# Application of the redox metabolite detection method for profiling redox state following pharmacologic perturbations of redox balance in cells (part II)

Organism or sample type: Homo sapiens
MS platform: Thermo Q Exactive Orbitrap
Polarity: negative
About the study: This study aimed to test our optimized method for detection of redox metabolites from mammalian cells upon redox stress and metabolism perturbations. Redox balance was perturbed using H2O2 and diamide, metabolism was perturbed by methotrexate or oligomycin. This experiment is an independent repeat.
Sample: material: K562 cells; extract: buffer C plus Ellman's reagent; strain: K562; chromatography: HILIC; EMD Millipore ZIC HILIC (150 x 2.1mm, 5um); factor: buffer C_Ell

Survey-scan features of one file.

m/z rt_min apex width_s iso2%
131.085 5.37 5.5e5 13 -
362.970 5.37 4.1e5 11 -
781.956 5.37 3.6e5 21 -
372.958 5.37 3.5e5 9 -
625.952 5.37 3.3e5 52 -
729.998 5.37 3.3e5 23 -
180.034 5.37 2.6e5 34 -
279.233 5.37 1.5e5 11 -
256.237 5.37 1.4e5 6 -
269.249 5.37 1.3e5 11 -
248.003 5.37 1.2e5 9 -
220.007 5.37 1.0e5 6 -
366.996 5.37 9.7e4 11 -
309.102 5.37 9.4e4 6 -
265.148 5.37 8.8e4 6 -
367.007 5.39 2.0e5 24 -
205.160 5.41 1.8e5 17 -
587.997 5.41 1.7e5 17 -
89.014 5.41 1.7e5 17 -
192.023 5.41 1.5e5 15 -
418.943 5.41 1.4e5 6 -
395.174 5.41 1.2e5 12 -
305.971 5.41 1.1e5 6 -
232.986 5.41 1.1e5 11 -
277.996 5.41 9.6e4 6 -
425.989 5.43 2.2e5 25 -
384.976 5.44 9.2e5 27 -
89.020 5.44 6.6e5 17 -
748.981 5.44 2.4e5 19 -
770.963 5.44 1.8e5 9 -
229.977 5.44 1.2e5 9 -
394.753 5.44 1.1e5 6 -
223.029 5.44 1.0e5 4 -
311.995 5.44 9.3e4 11 -
539.025 5.44 8.8e4 4 -
258.978 5.44 8.4e4 6 -
675.173 5.44 8.4e4 13 -
171.139 5.48 3.3e5 203 -
100.986 5.48 2.9e5 75 -
118.005 5.48 2.2e5 11 -
245.030 5.48 2.0e5 30 -
263.023 5.48 1.6e5 15 -
257.090 5.48 1.0e5 6 -
297.883 5.48 9.9e4 9 -
373.961 5.48 9.0e4 6 -
235.171 5.48 8.7e4 4 -
304.978 5.48 8.6e4 4 -
89.047 5.52 8.5e5 15 -
89.032 5.52 5.0e5 26 -
89.018 5.52 5.0e5 21 -
101.061 5.52 3.0e5 17 -
326.188 5.52 1.7e5 6 -
253.218 5.52 1.6e5 26 -
239.140 5.52 1.5e5 48 -
279.233 5.52 1.4e5 17 -
245.039 5.52 1.3e5 6 -
626.954 5.52 1.3e5 6 -
288.918 5.52 1.0e5 9 -
244.974 5.52 9.6e4 11 -
319.598 5.52 8.4e4 4 -
529.019 5.52 7.6e4 4 -
551.042 5.53 6.1e4 17 -
424.968 5.55 2.4e5 18 -
89.116 5.55 1.6e5 15 -
88.909 5.55 1.5e5 13 -
336.328 5.55 1.3e5 6 -
567.114 5.55 1.1e5 6 -
322.687 5.55 1.1e5 24 -
582.020 5.55 8.5e4 6 -
342.599 5.57 9.7e4 9 -
71.014 5.59 7.5e5 34 -
89.034 5.59 5.7e5 21 -
171.103 5.59 2.7e5 149 -
89.043 5.59 2.4e5 19 -
223.029 5.59 1.1e5 6 -
274.980 5.59 1.1e5 6 -
250.145 5.59 9.3e4 6 -
235.171 5.59 8.7e4 6 -
596.064 5.59 8.1e4 15 -
620.067 5.59 7.7e4 13 -
292.193 5.59 7.3e4 9 -
311.169 5.62 5.6e5 72 -
263.041 5.62 3.7e5 18 -
598.082 5.62 2.8e5 14 -
554.009 5.62 2.7e5 32 -
566.110 5.62 2.4e5 11 -
89.006 5.62 2.4e5 15 -
813.926 5.62 1.9e5 9 -
583.016 5.62 1.6e5 19 -
490.939 5.62 1.2e5 4 -
239.060 5.62 1.1e5 9 -
235.135 5.62 8.4e4 11 -
337.013 5.62 8.1e4 6 -
539.027 5.62 7.9e4 4 -
304.978 5.62 7.6e4 6 -
300.113 5.62 7.3e4 9 -
598.976 5.62 7.0e4 6 -
420.956 5.62 6.9e4 4 -
241.218 5.66 1.4e5 16 -
249.150 5.66 8.8e4 6 -
321.001 5.66 7.8e4 6 -
265.148 5.66 7.3e4 9 -
319.598 5.66 7.1e4 6 -
221.013 5.69 8.1e5 4 -
289.038 5.69 6.3e5 32 -
146.046 5.69 5.2e5 32 -
293.176 5.69 4.2e5 37 -
584.978 5.69 3.9e5 32 -
129.092 5.69 2.3e5 71 -
115.021 5.69 2.1e5 17 -
295.886 5.69 1.8e5 14 -
458.903 5.69 1.7e5 27 -
820.576 5.69 1.7e5 9 -
297.048 5.69 1.7e5 18 -
129.056 5.69 1.6e5 141 -
307.113 5.69 1.4e5 6 -
92.032 5.69 1.3e5 11 -
288.041 5.69 1.3e5 11 -
382.966 5.69 1.3e5 6 -
426.969 5.69 1.1e5 6 -
313.165 5.69 9.8e4 6 -
242.177 5.69 9.5e4 11 -
287.021 5.69 9.3e4 6 -
522.911 5.69 7.9e4 17 -
234.158 5.69 6.6e4 4 -
89.031 5.73 4.5e5 32 -
456.940 5.73 3.0e5 25 6
103.040 5.73 2.4e5 32 -
169.099 5.73 2.3e5 52 -
116.929 5.73 1.8e5 45 -
89.007 5.73 1.8e5 9 -
250.145 5.73 9.5e4 9 -
269.249 5.73 9.0e4 11 -
306.967 5.73 8.4e4 4 -
289.102 5.73 8.2e4 13 -
226.018 5.73 8.1e4 11 -
395.941 5.73 7.3e4 17 -
293.998 5.73 7.2e4 4 -
317.102 5.73 6.2e4 4 -
237.125 5.77 8.7e5 51 -
130.092 5.77 5.5e5 17 -
421.227 5.77 4.8e5 26 -
233.155 5.77 2.1e5 27 -
628.039 5.77 1.1e5 11 -
98.743 5.77 1.0e5 22 -
232.974 5.77 9.5e4 9 -
238.109 5.77 7.4e4 6 -
245.039 5.77 7.2e4 6 -
687.208 5.77 7.1e4 6 -
235.134 5.77 6.5e4 13 -
260.129 5.77 6.1e4 6 -
425.972 5.77 5.9e4 9 -
378.971 5.77 5.6e4 6 -
137.105 5.80 1.0e6 17 -
333.092 5.80 5.2e5 20 -
89.035 5.80 4.0e5 9 -
247.063 5.80 3.0e5 11 -
125.047 5.80 2.1e5 13 -
118.005 5.80 2.0e5 45 -
428.934 5.80 1.9e5 5 -
294.994 5.80 1.7e5 20 -
286.920 5.80 1.6e5 12 -
343.968 5.80 1.4e5 19 -
267.074 5.80 1.3e5 12 -
418.943 5.80 1.3e5 25 -
294.180 5.80 1.2e5 7 -
226.084 5.80 1.1e5 18 -
349.059 5.80 9.5e4 9 -
379.016 5.80 9.3e4 6 -
246.067 5.80 9.0e4 9 -
379.098 5.80 7.0e4 6 -
330.132 5.80 6.0e4 6 -
245.112 5.80 5.8e4 6 -
270.976 5.82 7.0e4 9 -
115.077 5.84 4.4e5 205 -
131.084 5.84 2.7e5 17 -
78.986 5.84 1.5e5 30 -
480.073 5.84 1.4e5 11 -
205.160 5.84 1.1e5 43 -
534.026 5.84 9.4e4 9 -
288.918 5.84 7.3e4 15 -
352.016 5.84 7.1e4 6 -
288.053 5.84 6.7e4 11 -
390.049 5.84 6.1e4 6 -
116.072 5.87 4.2e5 15 -
115.040 5.87 1.5e5 41 -
134.047 5.87 1.3e5 22 -
168.082 5.87 9.8e4 17 -
144.030 5.87 9.6e4 32 -
102.056 5.87 9.2e4 26 -
537.009 5.87 8.9e4 15 -
432.921 5.87 8.4e4 15 -
89.029 5.91 5.9e5 32 -
165.077 5.91 5.3e5 13 -
99.009 5.91 4.6e5 15 -
178.072 5.91 3.0e5 11 -
180.034 5.91 1.5e5 17 -
151.040 5.91 9.5e4 28 -
196.979 5.91 8.7e4 13 -
460.901 5.91 8.4e4 33 -
